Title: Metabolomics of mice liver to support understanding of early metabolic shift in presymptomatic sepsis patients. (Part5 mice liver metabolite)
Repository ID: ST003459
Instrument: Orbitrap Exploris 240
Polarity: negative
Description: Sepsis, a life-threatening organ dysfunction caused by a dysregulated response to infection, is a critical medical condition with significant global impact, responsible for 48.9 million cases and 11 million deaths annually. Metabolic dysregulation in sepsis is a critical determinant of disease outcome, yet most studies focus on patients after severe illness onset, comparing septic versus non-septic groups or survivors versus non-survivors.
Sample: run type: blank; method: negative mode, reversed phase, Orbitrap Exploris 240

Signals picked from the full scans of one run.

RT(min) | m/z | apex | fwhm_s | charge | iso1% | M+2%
8.41 | 133.907 | 1.5e5 | 65 | - | - | -
8.43 | 100.934 | 1.7e6 | 4 | - | - | -
8.43 | 328.213 | 1.6e5 | 3 | - | - | -
8.43 | 223.900 | 1.2e5 | 18 | - | - | -
8.47 | 239.067 | 3.7e5 | 3 | - | - | -
8.48 | 388.874 | 1.4e5 | 62 | - | - | -
8.50 | 265.148 | 3.6e6 | 3 | 1 | 13 | 4
8.50 | 333.135 | 1.8e5 | 3 | - | - | -
8.50 | 350.125 | 1.2e5 | 3 | - | - | -
8.50 | 401.123 | 1.1e5 | 4 | - | - | -
8.52 | 100.934 | 1.8e6 | 13 | - | - | -
8.52 | 211.918 | 1.3e6 | 67 | - | - | -
8.52 | 167.928 | 7.3e5 | 66 | - | - | -
8.52 | 227.894 | 7.2e5 | 67 | - | - | -
8.52 | 213.915 | 4.4e5 | 66 | - | - | -
8.52 | 173.926 | 4.3e5 | 74 | - | - | -
8.52 | 238.875 | 3.7e5 | 63 | - | - | -
8.52 | 205.840 | 3.4e5 | 61 | - | - | -
8.52 | 203.886 | 2.5e5 | 65 | - | - | -
8.52 | 119.908 | 2.3e5 | 16 | - | - | -
8.52 | 169.925 | 2.3e5 | 67 | - | - | -
8.52 | 158.908 | 2.1e5 | 63 | - | - | -
8.52 | 228.846 | 1.7e5 | 59 | - | - | -
8.52 | 129.867 | 1.7e5 | 65 | - | - | -
8.52 | 161.850 | 1.5e5 | 57 | - | - | -
8.52 | 293.885 | 1.5e5 | 38 | - | - | -
8.52 | 150.877 | 1.5e5 | 58 | - | - | -
8.52 | 209.834 | 1.3e5 | 58 | - | - | -
8.53 | 135.902 | 2.4e6 | 67 | - | - | -
8.53 | 225.897 | 2.1e6 | 67 | - | - | -
8.53 | 215.868 | 1.5e6 | 63 | - | - | -
8.53 | 127.870 | 9.6e5 | 64 | - | - | -
8.53 | 217.866 | 9.4e5 | 63 | - | - | -
8.53 | 207.837 | 3.3e5 | 59 | - | - | -
8.53 | 157.899 | 2.5e5 | 63 | - | - | -
8.53 | 123.902 | 2.2e5 | 38 | - | - | -
8.53 | 242.944 | 1.7e5 | 69 | - | - | -
8.53 | 214.867 | 1.3e5 | 57 | - | - | -
8.53 | 230.843 | 1.1e5 | 48 | - | - | -
8.56 | 365.140 | 1.3e5 | 8 | - | - | -
8.57 | 297.153 | 2.4e6 | 8 | 1 | 16 | 3
8.58 | 252.916 | 1.6e5 | 63 | - | - | -
8.58 | 247.902 | 1.1e5 | 38 | - | - | -
8.59 | 234.924 | 5.0e5 | 63 | - | - | -
8.59 | 201.889 | 4.5e5 | 63 | - | - | -
8.59 | 248.904 | 3.0e5 | 66 | - | - | -
8.59 | 289.934 | 2.5e5 | 63 | - | - | -
8.59 | 226.892 | 1.9e5 | 62 | - | - | -
8.59 | 219.863 | 1.6e5 | 64 | - | - | -
8.59 | 159.897 | 1.5e5 | 57 | - | - | -
8.59 | 114.918 | 1.1e5 | 60 | - | - | -
8.63 | 148.879 | 4.0e5 | 62 | - | - | -
8.65 | 192.993 | 3.7e5 | 66 | - | - | -
8.65 | 253.919 | 1.5e5 | 74 | - | - | -
8.66 | 349.836 | 1.7e5 | 55 | - | - | -
8.68 | 125.873 | 1.5e6 | 45 | - | - | -
8.68 | 224.896 | 5.4e5 | 62 | - | - | -
8.68 | 279.905 | 2.2e5 | 61 | - | - | -
8.68 | 163.847 | 1.4e5 | 46 | - | - | -
8.69 | 145.931 | 2.3e6 | 56 | - | - | -
8.69 | 313.239 | 2.2e5 | 3 | 1 | 23 | -
8.69 | 420.841 | 1.4e5 | 60 | - | - | -
8.69 | 303.913 | 1.3e5 | 66 | - | - | -
8.70 | 456.861 | 1.3e5 | 66 | - | - | -
8.70 | 608.810 | 1.3e5 | 81 | - | - | -
8.70 | 236.929 | 1.2e5 | 69 | - | - | -
8.74 | 404.846 | 1.6e5 | 87 | - | - | -
8.75 | 326.830 | 3.2e5 | 81 | - | - | -
8.75 | 307.856 | 2.7e5 | 81 | - | - | -
8.77 | 100.934 | 1.0e6 | 9 | - | - | -
8.79 | 548.195 | 3.2e5 | 6 | 1 | 37 | -
8.79 | 609.251 | 1.7e5 | 5 | - | - | -
8.79 | 157.931 | 1.1e5 | 8 | - | - | -
8.80 | 411.305 | 3.0e7 | 3 | 1 | 27 | 4
8.80 | 457.311 | 2.6e7 | 3 | 1 | 28 | 5
8.80 | 823.619 | 4.5e6 | 3 | 1 | 51 | 14
8.80 | 525.299 | 3.1e6 | 3 | 1 | 31 | 5
8.80 | 479.293 | 2.1e6 | 5 | 1 | 28 | 6
8.80 | 474.301 | 2.0e6 | 3 | 1 | 25 | 5
8.80 | 556.228 | 1.8e6 | 5 | - | - | -
8.80 | 447.282 | 1.8e6 | 3 | 1 | 29 | 30
8.80 | 511.231 | 1.2e6 | 4 | 1 | 30 | -
8.80 | 557.234 | 1.2e6 | 5 | 1 | 24 | 27
8.80 | 202.079 | 1.1e6 | 5 | 1 | 13 | -
8.80 | 876.530 | 7.8e5 | 3 | 1 | 69 | 21
8.80 | 470.288 | 6.5e5 | 3 | 1 | 42 | -
8.80 | 536.171 | 6.2e5 | 5 | - | - | -
8.80 | 625.223 | 6.0e5 | 5 | 1 | 31 | 28
8.80 | 913.512 | 4.7e5 | 3 | 1 | 50 | 30
8.80 | 537.176 | 3.9e5 | 4 | - | - | -
8.80 | 923.543 | 3.8e5 | 3 | 1 | 64 | 40
8.80 | 421.226 | 3.1e5 | 5 | 1 | 30 | -
8.80 | 579.218 | 3.1e5 | 5 | 1 | 35 | -
8.80 | 456.304 | 2.4e5 | 3 | - | - | -
8.80 | 403.953 | 2.4e5 | 5 | 1 | 19 | -
8.80 | 725.148 | 2.0e5 | 5 | 3 | 78 | -
8.80 | 501.202 | 1.8e5 | 3 | 1 | 36 | -
8.80 | 560.182 | 1.6e5 | 5 | - | - | -
8.80 | 598.240 | 1.6e5 | 3 | 1 | 59 | -
8.80 | 376.891 | 1.4e5 | 6 | - | - | -
8.80 | 188.941 | 1.4e5 | 9 | - | - | -
8.80 | 565.239 | 1.4e5 | 4 | - | - | -
8.80 | 110.976 | 1.3e5 | 5 | - | - | -
8.80 | 203.087 | 1.2e5 | 4 | - | - | -
8.80 | 692.204 | 1.1e5 | 5 | - | - | -
8.80 | 647.205 | 1.1e5 | 5 | 1 | 52 | -
8.81 | 68.996 | 2.3e6 | 10 | - | - | -
8.81 | 845.600 | 1.2e6 | 3 | 1 | 53 | 16
8.81 | 723.482 | 8.3e5 | 3 | 1 | 49 | 19
8.81 | 547.281 | 6.3e5 | 5 | 1 | 38 | 7
8.81 | 552.234 | 5.0e5 | 3 | 1 | 38 | 28
8.81 | 912.507 | 4.8e5 | 3 | - | - | -
8.81 | 102.949 | 4.7e5 | 230 | - | - | -
8.81 | 540.234 | 4.6e5 | 3 | 1 | 34 | -
8.81 | 657.161 | 4.4e5 | 5 | 1 | 34 | 33
8.81 | 538.166 | 3.4e5 | 5 | 1 | 52 | -
8.81 | 541.264 | 3.0e5 | 5 | - | - | -
8.81 | 410.299 | 2.1e5 | 4 | - | - | -
8.81 | 913.587 | 2.0e5 | 3 | 1 | 47 | -
8.81 | 543.257 | 1.9e5 | 3 | - | - | -
8.81 | 496.284 | 1.9e5 | 3 | - | - | -
8.81 | 703.166 | 1.6e5 | 4 | 1 | 39 | 51
8.81 | 265.148 | 1.5e5 | 5 | - | - | -
8.81 | 523.289 | 1.4e5 | 3 | - | - | -
8.81 | 620.223 | 1.4e5 | 4 | - | - | -
8.81 | 715.201 | 1.3e5 | 5 | 1 | 46 | -
8.81 | 113.989 | 1.3e5 | 7 | - | - | -
8.81 | 469.264 | 1.1e5 | 4 | - | - | -
8.81 | 687.194 | 1.1e5 | 3 | - | - | -
8.82 | 693.211 | 2.6e5 | 5 | 1 | 46 | 30
8.82 | 559.176 | 2.3e5 | 5 | - | - | -
8.82 | 615.268 | 1.9e5 | 5 | 1 | 29 | -
8.82 | 624.215 | 1.8e5 | 5 | - | - | -
8.82 | 527.275 | 1.6e5 | 5 | 1 | 45 | -
8.82 | 255.929 | 1.5e5 | 7 | - | - | -
8.82 | 761.198 | 1.2e5 | 5 | - | - | -
8.82 | 390.907 | 1.2e5 | 9 | - | - | -
8.84 | 546.199 | 8.9e5 | 6 | 1 | 42 | -
8.84 | 569.206 | 1.8e5 | 6 | - | - | -
8.84 | 455.188 | 1.1e5 | 5 | - | - | -
8.85 | 309.174 | 3.6e6 | 3 | 1 | 14 | 2
8.85 | 446.162 | 1.9e5 | 3 | - | - | -
8.85 | 394.152 | 1.3e5 | 4 | - | - | -
8.86 | 100.934 | 2.2e6 | 9 | - | - | -
8.86 | 436.133 | 1.7e5 | 3 | - | - | -
8.91 | 223.901 | 1.1e5 | 14 | - | - | -
8.93 | 532.020 | 1.1e6 | 3 | 1 | 39 | 20
8.93 | 521.991 | 4.0e5 | 3 | 1 | 43 | 57
8.95 | 123.902 | 2.3e5 | 49 | - | - | -
8.96 | 311.169 | 4.2e6 | 7 | 1 | 21 | 4
8.96 | 379.156 | 2.8e5 | 7 | 1 | 21 | -
8.96 | 447.144 | 1.1e5 | 7 | - | - | -
8.97 | 457.099 | 1.2e5 | 6 | - | - | -
9.06 | 68.996 | 1.5e6 | 7 | - | - | -
9.06 | 408.101 | 1.8e5 | 4 | - | - | -
9.06 | 418.130 | 1.6e5 | 3 | - | - | -
9.06 | 398.072 | 1.3e5 | 4 | - | - | -
9.07 | 353.200 | 2.1e6 | 4 | 1 | 16 | 4
9.08 | 393.250 | 4.1e5 | 4 | 1 | 19 | -
9.08 | 459.139 | 2.3e5 | 5 | 1 | 25 | -
9.08 | 482.138 | 1.4e5 | 5 | - | - | -
9.09 | 100.934 | 2.0e6 | 7 | - | - | -
9.09 | 436.132 | 9.1e5 | 4 | 1 | 23 | 28
9.09 | 446.161 | 7.8e5 | 5 | 1 | 21 | 5
9.09 | 472.109 | 5.7e5 | 5 | 1 | 23 | 55
9.09 | 495.116 | 2.9e5 | 4 | 1 | 22 | 34
9.09 | 514.148 | 1.9e5 | 3 | - | - | -
9.13 | 443.332 | 2.2e5 | 3 | 1 | 29 | -
9.13 | 532.220 | 1.2e5 | 3 | - | - | -
9.14 | 100.934 | 9.6e5 | 3 | - | - | -
9.19 | 421.227 | 4.0e6 | 4 | 1 | 23 | 3
9.19 | 397.227 | 1.1e6 | 3 | 1 | 23 | -
9.19 | 489.214 | 1.7e5 | 5 | - | - | -
9.19 | 506.205 | 1.2e5 | 3 | - | - | -
9.19 | 557.202 | 1.1e5 | 3 | - | - | -
9.23 | 219.951 | 1.1e5 | 17 | - | - | -
9.24 | 68.996 | 1.4e6 | 10 | - | - | -
9.26 | 398.072 | 6.3e5 | 3 | 1 | 21 | 64
9.26 | 408.101 | 3.9e5 | 3 | 1 | 18 | 34
9.26 | 421.079 | 2.1e5 | 3 | 1 | 22 | 31
9.26 | 709.991 | 2.1e5 | 3 | 1 | 29 | -
9.26 | 510.133 | 1.1e5 | 4 | - | - | -
9.27 | 441.253 | 7.6e5 | 4 | 1 | 22 | -
9.27 | 373.204 | 1.2e5 | 3 | - | - | -
9.27 | 223.901 | 1.1e5 | 20 | - | - | -
9.27 | 480.103 | 1.1e5 | 5 | 1 | 29 | -
9.27 | 418.130 | 1.1e5 | 3 | - | - | -
9.27 | 699.962 | 1.1e5 | 4 | - | - | -
9.34 | 100.934 | 1.7e6 | 8 | - | - | -
9.35 | 485.279 | 4.5e5 | 4 | 1 | 25 | -
9.42 | 293.179 | 1.7e6 | 3 | 1 | 16 | 4
9.42 | 529.306 | 2.8e5 | 4 | 1 | 32 | -
9.44 | 393.172 | 3.0e5 | 7 | 1 | 23 | -
9.44 | 461.159 | 1.2e5 | 8 | - | - | -
9.44 | 471.115 | 1.2e5 | 6 | - | - | -
9.45 | 325.184 | 4.7e6 | 7 | 1 | 19 | 4
9.45 | 410.162 | 1.3e5 | 4 | - | - | -
9.45 | 539.102 | 1.2e5 | 5 | - | - | -
9.47 | 223.901 | 1.2e5 | 16 | - | - | -
9.49 | 573.332 | 2.1e5 | 3 | 1 | 34 | -
9.51 | 100.934 | 1.6e6 | 2 | - | - | -
9.54 | 617.358 | 1.3e5 | 5 | 1 | 32 | -
9.60 | 100.934 | 2.1e6 | 8 | - | - | -
9.65 | 223.901 | 1.1e5 | 8 | - | - | -
9.67 | 219.951 | 1.1e5 | 23 | - | - | -
9.68 | 100.934 | 1.8e6 | 9 | - | - | -
9.79 | 100.934 | 1.2e6 | 3 | - | - | -
9.83 | 223.901 | 1.1e5 | 24 | - | - | -
9.84 | 100.934 | 1.1e6 | 5 | - | - | -
9.94 | 337.206 | 6.3e5 | 5 | 1 | 20 | -
10.00 | 606.039 | 3.6e5 | 4 | 1 | 39 | 32
10.00 | 596.011 | 1.6e5 | 4 | 1 | 46 | 87
10.02 | 212.911 | 1.1e5 | 3 | - | - | -
10.03 | 339.200 | 1.9e6 | 7 | 1 | 22 | 5
10.03 | 407.188 | 1.3e5 | 7 | - | - | -
10.05 | 328.099 | 3.2e5 | 4 | 1 | 16 | -
10.10 | 100.934 | 2.0e6 | 19 | - | - | -
10.15 | 223.901 | 1.4e5 | 32 | - | - | -
10.19 | 219.951 | 1.1e5 | 32 | - | - | -
10.25 | 381.232 | 4.5e5 | 4 | 1 | 18 | -
10.30 | 68.996 | 1.2e6 | 5 | - | - | -
10.37 | 68.996 | 1.2e6 | 12 | - | - | -
10.44 | 100.934 | 1.9e6 | 16 | - | - | -
10.44 | 125.873 | 1.7e6 | 107 | 1 | 3 | -
10.45 | 425.258 | 2.5e5 | 5 | 1 | 31 | -
10.45 | 219.951 | 1.1e5 | 14 | - | - | -
10.59 | 469.284 | 1.7e5 | 5 | 1 | 27 | -
10.68 | 223.902 | 1.2e5 | 8 | - | - | -
10.70 | 513.311 | 1.1e5 | 4 | - | - | -
10.72 | 219.951 | 1.1e5 | 12 | - | - | -
10.74 | 223.901 | 1.3e5 | 8 | - | - | -
10.77 | 125.873 | 1.6e6 | 32 | - | - | -
10.78 | 100.934 | 1.8e6 | 5 | - | - | -
10.84 | 219.951 | 1.2e5 | 9 | - | - | -
10.88 | 223.901 | 1.3e5 | 5 | - | - | -
10.93 | 100.934 | 1.9e6 | 7 | - | - | -
10.93 | 223.901 | 1.3e5 | 3 | - | - | -
10.96 | 68.996 | 1.2e6 | 53 | - | - | -
10.96 | 219.951 | 1.1e5 | 4 | - | - | -
11.00 | 100.934 | 1.1e6 | 8 | - | - | -
11.00 | 223.901 | 1.2e5 | 5 | - | - | -
11.11 | 100.934 | 1.9e6 | 5 | - | - | -
11.12 | 145.931 | 2.9e6 | 140 | - | - | -
11.14 | 135.902 | 2.9e6 | 139 | - | - | -
11.15 | 219.951 | 1.1e5 | 18 | - | - | -
11.27 | 100.934 | 2.2e6 | 9 | - | - | -
11.27 | 200.859 | 1.1e5 | 3 | - | - | -
11.28 | 125.873 | 1.6e6 | 22 | - | - | -
11.29 | 223.901 | 1.5e5 | 17 | - | - | -
11.47 | 100.934 | 1.1e6 | 4 | - | - | -
11.59 | 68.996 | 1.2e6 | 14 | - | - | -
11.64 | 125.873 | 1.6e6 | 11 | - | - | -
11.69 | 68.996 | 1.1e6 | 5 | - | - | -
11.72 | 131.951 | 1.5e5 | 170 | - | - | -
11.75 | 680.058 | 1.1e5 | 5 | 1 | 49 | 41
11.89 | 68.996 | 1.2e6 | 9 | - | - | -
11.93 | 119.908 | 2.7e5 | 96 | - | - | -
11.94 | 100.934 | 2.2e6 | 36 | - | - | -
11.99 | 223.901 | 1.4e5 | 30 | - | - | -
12.06 | 219.951 | 1.4e5 | 56 | - | - | -
12.07 | 68.996 | 1.2e6 | 29 | - | - | -
12.07 | 223.901 | 1.2e5 | 3 | - | - | -
12.24 | 223.901 | 1.4e5 | 10 | - | - | -
12.26 | 219.951 | 1.4e5 | 14 | - | - | -
12.27 | 100.934 | 2.1e6 | 9 | - | - | -
12.31 | 100.934 | 1.3e6 | 8 | - | - | -
12.39 | 219.951 | 1.2e5 | 6 | - | - | -
12.52 | 100.934 | 1.2e6 | 11 | - | - | -
12.54 | 102.949 | 4.1e5 | 43 | - | - | -
12.63 | 200.859 | 1.4e5 | 3 | - | - | -
12.64 | 68.996 | 1.2e6 | 12 | - | - | -
12.65 | 133.907 | 2.4e5 | 282 | - | - | -
12.68 | 100.934 | 9.9e5 | 3 | - | - | -
12.73 | 145.931 | 4.2e6 | 171 | - | - | -
12.73 | 123.902 | 3.1e5 | 287 | - | - | -
12.73 | 219.951 | 1.6e5 | 32 | - | - | -
12.73 | 223.901 | 1.5e5 | 44 | - | - | -
12.73 | 338.874 | 1.2e5 | 3 | - | - | -
12.76 | 125.873 | 1.7e6 | 74 | - | - | -
12.76 | 134.895 | 1.2e5 | 3 | - | - | -
12.77 | 100.934 | 2.0e6 | 6 | - | - | -
12.92 | 100.934 | 2.3e6 | 2 | - | - | -
12.96 | 100.934 | 1.1e6 | 8 | - | - | -
13.01 | 100.934 | 1.2e6 | 2 | - | - | -
13.01 | 454.135 | 1.1e5 | 7 | 1 | 38 | 75
13.03 | 464.164 | 1.2e5 | 8 | - | - | -
13.11 | 100.934 | 1.9e6 | 12 | - | - | -
13.14 | 223.902 | 1.5e5 | 13 | - | - | -
13.17 | 219.951 | 1.2e5 | 16 | - | - | -
13.21 | 68.996 | 1.2e6 | 44 | - | - | -
13.25 | 125.873 | 1.6e6 | 20 | - | - | -
13.26 | 100.934 | 2.0e6 | 8 | - | - | -
13.31 | 219.951 | 1.3e5 | 11 | - | - | -
13.34 | 100.934 | 1.2e6 | 5 | - | - | -
13.34 | 223.902 | 1.5e5 | 24 | - | - | -
13.42 | 102.949 | 4.0e5 | 58 | - | - | -
13.44 | 100.934 | 2.4e6 | 5 | - | - | -
13.44 | 200.859 | 1.5e5 | 3 | - | - | -
13.45 | 219.950 | 1.2e5 | 7 | - | - | -
13.60 | 100.934 | 2.3e6 | 9 | - | - | -
13.62 | 223.902 | 1.5e5 | 45 | - | - | -
13.67 | 125.873 | 1.7e6 | 41 | - | - | -
13.67 | 219.951 | 1.5e5 | 14 | - | - | -
13.75 | 219.951 | 1.4e5 | 15 | - | - | -
13.80 | 100.934 | 1.6e6 | 6 | - | - | -
13.90 | 102.933 | 1.1e5 | 7 | - | - | -
13.93 | 100.934 | 2.2e6 | 9 | - | - | -
13.94 | 200.859 | 1.2e5 | 3 | - | - | -
14.01 | 219.951 | 1.3e5 | 24 | - | - | -
14.07 | 125.873 | 1.6e6 | 9 | - | - | -
14.22 | 100.934 | 2.0e6 | 12 | - | - | -
14.42 | 100.934 | 3.5e6 | 20 | - | - | -
14.43 | 68.996 | 1.5e6 | 77 | - | - | -
14.43 | 412.192 | 6.9e5 | 12 | 1 | 23 | 7
14.43 | 474.193 | 3.5e5 | 14 | 1 | 30 | -
14.43 | 464.164 | 2.5e5 | 14 | 1 | 21 | -
14.43 | 460.213 | 1.9e5 | 11 | - | - | -
14.43 | 450.184 | 1.4e5 | 14 | - | - | -
14.45 | 102.949 | 4.0e5 | 19 | - | - | -
14.45 | 454.135 | 1.7e5 | 14 | 1 | 29 | 72
14.45 | 425.170 | 1.3e5 | 14 | 1 | 30 | -
14.45 | 383.190 | 1.1e5 | 12 | - | - | -
14.51 | 219.951 | 1.4e5 | 22 | - | - | -
14.61 | 100.934 | 2.8e6 | 9 | - | - | -
14.87 | 100.934 | 1.5e7 | 3 | - | - | -
14.87 | 144.923 | 3.9e6 | 3 | - | - | -
14.87 | 200.859 | 3.6e6 | 3 | - | - | -
14.87 | 101.934 | 1.8e6 | 3 | - | - | -
14.87 | 529.803 | 1.8e6 | 3 | - | - | -
14.87 | 352.853 | 1.1e6 | 3 | - | - | -
14.87 | 115.921 | 1.1e6 | 3 | - | - | -
14.87 | 98.939 | 8.0e5 | 3 | - | - | -
14.87 | 183.856 | 5.8e5 | 3 | - | - | -
14.87 | 116.928 | 5.8e5 | 3 | - | - | -
14.87 | 515.823 | 5.4e5 | 3 | - | - | -
14.87 | 99.926 | 5.2e5 | 3 | - | - | -
14.87 | 212.911 | 4.1e5 | 3 | - | - | -
14.87 | 145.924 | 3.7e5 | 3 | - | - | -
14.87 | 134.895 | 3.7e5 | 3 | - | - | -
14.87 | 199.851 | 3.6e5 | 5 | - | - | -
14.87 | 338.874 | 3.6e5 | 3 | - | - | -
14.87 | 132.923 | 3.3e5 | 3 | - | - | -
14.87 | 130.937 | 2.9e5 | 3 | - | - | -
14.87 | 201.866 | 2.8e5 | 5 | - | - | -
14.87 | 259.872 | 2.3e5 | 3 | - | - | -
14.87 | 83.931 | 2.1e5 | 3 | - | - | -
14.87 | 158.939 | 1.8e5 | 3 | - | - | -
14.87 | 142.929 | 1.7e5 | 5 | - | - | -
14.87 | 241.914 | 1.7e5 | 4 | - | - | -
14.87 | 147.947 | 1.6e5 | 3 | - | - | -
14.87 | 184.856 | 1.6e5 | 3 | - | - | -
14.87 | 312.836 | 1.5e5 | 3 | - | - | -
14.87 | 202.929 | 1.3e5 | 4 | - | - | -
14.87 | 121.905 | 1.3e5 | 3 | - | - | -
14.87 | 114.949 | 1.1e5 | 5 | - | - | -
14.87 | 262.858 | 1.1e5 | 3 | - | - | -
